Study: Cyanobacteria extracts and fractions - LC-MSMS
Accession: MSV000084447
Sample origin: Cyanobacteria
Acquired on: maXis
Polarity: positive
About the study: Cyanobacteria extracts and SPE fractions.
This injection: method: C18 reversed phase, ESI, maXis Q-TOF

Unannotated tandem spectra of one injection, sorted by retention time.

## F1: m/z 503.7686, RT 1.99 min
{"Mz": [114.066,120.056,142.064,150.069,178.068,240.128,268.119,295.154,341.687,342.190,406.212,409.205,430.730,442.237],
 "intensity": [176,186,122,999,139,86,84,125,115,91,74,72,80,70]}

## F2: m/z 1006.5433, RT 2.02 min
{"Mz": [150.069,243.116,297.150,298.151,325.148,389.186,409.214,420.185,644.010,682.373,962.530,963.521,989.537,1006.542],
 "intensity": [25,9,15,10,20,9,11,23,11,9,11,17,13,999]}

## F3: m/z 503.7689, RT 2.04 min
{"Mz": [112.062,114.066,120.056,142.063,150.069,151.072,178.066,240.131,268.118,295.152,325.146,341.685,391.196,430.231],
 "intensity": [83,155,107,138,999,103,68,98,69,77,43,65,47,69]}

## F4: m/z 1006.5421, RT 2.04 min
{"Mz": [112.061,150.070,295.149,308.144,325.145,409.203,420.183,526.287,565.309,962.525,989.525,990.502,1003.243,1006.543],
 "intensity": [13,28,9,11,29,20,22,9,10,13,17,16,11,999]}

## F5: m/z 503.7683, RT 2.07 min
{"Mz": [112.060,114.065,120.056,142.064,150.069,151.071,178.065,240.130,243.118,268.120,295.153,341.689,430.235,430.734],
 "intensity": [68,87,109,77,999,101,136,89,88,94,102,183,107,86]}

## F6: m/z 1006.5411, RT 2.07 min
{"Mz": [150.071,178.065,206.066,325.144,339.186,351.199,420.186,421.188,703.383,962.523,989.525,990.519,1004.557,1006.543],
 "intensity": [21,14,21,13,17,12,47,16,14,14,17,15,13,999]}

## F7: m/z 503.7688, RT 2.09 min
{"Mz": [114.064,120.056,140.085,142.065,150.068,167.059,178.071,206.065,240.131,250.105,268.116,342.186,359.690,430.238],
 "intensity": [141,202,55,159,999,57,104,60,90,60,131,55,78,84]}

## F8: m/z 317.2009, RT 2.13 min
{"Mz": [84.930,105.043,107.058,119.060,131.061,133.078,145.078,161.076,162.953,169.081,177.072,180.965,198.977,201.108],
 "intensity": [427,151,112,96,118,189,191,167,999,117,142,688,198,110]}

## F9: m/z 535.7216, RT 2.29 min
{"Mz": [72.049,114.065,120.057,142.063,187.103,215.101,227.987,229.985,243.100,269.145,295.165,308.148,511.266,518.732],
 "intensity": [124,376,119,535,177,468,598,999,320,127,136,211,113,179]}

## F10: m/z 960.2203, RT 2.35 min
{"Mz": [90.947,339.184,340.190,341.199,342.211,343.217,345.238,357.191,358.196,500.562,604.325,644.010,645.012,958.528],
 "intensity": [40,553,100,375,58,47,33,95,42,30,31,999,138,35]}

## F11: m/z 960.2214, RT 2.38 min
{"Mz": [339.183,340.188,341.011,341.199,342.204,343.219,357.197,409.200,420.185,485.214,622.017,644.012,645.016,688.750],
 "intensity": [426,131,33,284,79,56,94,38,33,34,45,999,97,32]}

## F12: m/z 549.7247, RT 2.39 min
{"Mz": [114.066,142.063,170.076,215.102,220.118,227.987,229.985,269.139,278.144,348.684,349.184,388.028,407.220,535.727],
 "intensity": [516,498,156,177,175,682,999,167,160,232,154,221,185,235]}

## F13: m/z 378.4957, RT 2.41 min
{"Mz": [83.055,136.952,142.055,148.991,162.951,180.963,198.975,238.906,261.047,287.025,314.932,319.185,339.185,357.192],
 "intensity": [63,123,61,56,81,81,54,55,63,51,59,60,999,152]}

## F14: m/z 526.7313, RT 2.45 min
{"Mz": [112.060,114.065,142.063,157.087,227.985,228.995,229.984,230.985,255.981,257.980,283.144,285.979,341.690,469.191],
 "intensity": [116,141,244,80,999,76,952,118,139,94,102,113,387,130]}

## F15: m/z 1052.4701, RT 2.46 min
{"Mz": [226.942,227.988,237.093,255.986,257.982,268.122,373.075,644.014,1008.420,1010.472,1030.566,1035.433,1050.471,1052.471],
 "intensity": [44,60,26,23,30,27,39,39,23,25,23,42,999,935]}

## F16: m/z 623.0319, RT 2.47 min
{"Mz": [289.932,331.943,351.952,393.964,413.970,415.966,455.982,457.979,475.989,477.985,540.004,541.006,558.014,623.032],
 "intensity": [68,96,82,163,125,121,159,53,170,320,842,99,264,999]}

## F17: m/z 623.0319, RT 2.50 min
{"Mz": [289.932,331.944,351.952,393.962,413.971,415.967,455.983,457.980,475.989,477.985,540.004,541.006,558.015,623.031],
 "intensity": [52,82,76,181,109,110,162,47,160,286,808,85,261,999]}

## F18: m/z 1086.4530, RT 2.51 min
{"Mz": [142.062,167.057,223.094,268.116,308.151,409.198,410.209,565.306,566.317,712.383,987.399,1083.639,1084.459,1086.453],
 "intensity": [41,29,26,35,39,47,34,92,33,26,31,26,969,999]}

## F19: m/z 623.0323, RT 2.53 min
{"Mz": [289.930,331.945,351.951,393.963,413.971,415.967,455.982,457.979,475.990,477.986,540.005,541.006,558.015,623.032],
 "intensity": [53,105,74,184,137,112,157,48,172,314,821,94,288,999]}

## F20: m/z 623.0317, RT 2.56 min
{"Mz": [289.930,331.945,351.951,393.963,413.971,415.967,455.983,457.979,475.990,477.985,540.004,541.006,558.015,623.032],
 "intensity": [60,101,71,198,113,112,185,64,207,352,911,101,280,999]}

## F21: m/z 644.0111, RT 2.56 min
{"Mz": [215.104,227.989,237.077,295.985,325.199,327.220,328.226,341.196,438.804,443.009,602.020,622.019,644.011],
 "intensity": [60,75,51,52,61,51,50,75,58,52,224,101,999]}

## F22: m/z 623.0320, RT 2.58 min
{"Mz": [289.931,331.944,351.951,393.963,413.971,415.966,455.983,457.979,475.991,477.985,540.004,541.007,558.016,623.032],
 "intensity": [56,107,69,190,131,131,174,54,198,337,858,89,289,999]}

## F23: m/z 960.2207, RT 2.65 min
{"Mz": [74.030,158.945,268.113,339.184,340.187,341.201,342.199,343.213,357.194,409.199,415.022,420.186,644.011,645.015],
 "intensity": [36,54,54,458,137,321,67,41,134,85,33,65,999,131]}

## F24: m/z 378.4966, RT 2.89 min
{"Mz": [90.949,130.980,135.093,148.993,162.952,201.113,204.874,239.162,311.180,313.940,339.183,340.182,357.201],
 "intensity": [61,61,73,94,58,57,113,68,72,61,999,90,92]}

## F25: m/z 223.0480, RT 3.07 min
{"Mz": [84.931,118.915,132.987,136.930,136.983,158.950,176.961,180.964,190.983,196.957,207.014,208.013,208.995,209.998],
 "intensity": [787,107,144,111,182,101,385,122,999,141,976,287,959,144]}

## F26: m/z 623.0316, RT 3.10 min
{"Mz": [289.931,331.944,351.952,393.963,413.971,415.966,455.984,457.981,475.990,477.985,540.004,541.007,558.016,623.032],
 "intensity": [52,103,70,192,115,94,172,57,200,327,882,97,280,999]}

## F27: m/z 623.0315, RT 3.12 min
{"Mz": [289.931,331.944,351.951,393.964,413.970,415.965,455.983,457.979,475.989,477.985,540.004,541.006,558.016,623.031],
 "intensity": [61,103,70,225,133,133,173,59,204,336,935,98,283,999]}

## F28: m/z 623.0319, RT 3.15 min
{"Mz": [289.931,331.944,351.951,393.964,413.970,415.967,455.983,457.979,475.990,477.985,540.004,541.006,558.015,623.032],
 "intensity": [48,115,83,199,129,126,173,59,186,332,911,101,287,999]}

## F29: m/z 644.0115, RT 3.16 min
{"Mz": [179.049,306.882,325.207,327.217,341.200,433.007,466.840,574.783,602.019,622.022,644.012],
 "intensity": [68,57,128,92,77,83,57,55,165,53,999]}

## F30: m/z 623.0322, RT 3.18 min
{"Mz": [289.932,331.943,351.951,393.964,413.971,415.967,455.982,457.977,475.990,477.985,540.005,541.006,558.016,623.032],
 "intensity": [59,104,76,197,132,114,175,49,193,334,885,101,287,999]}
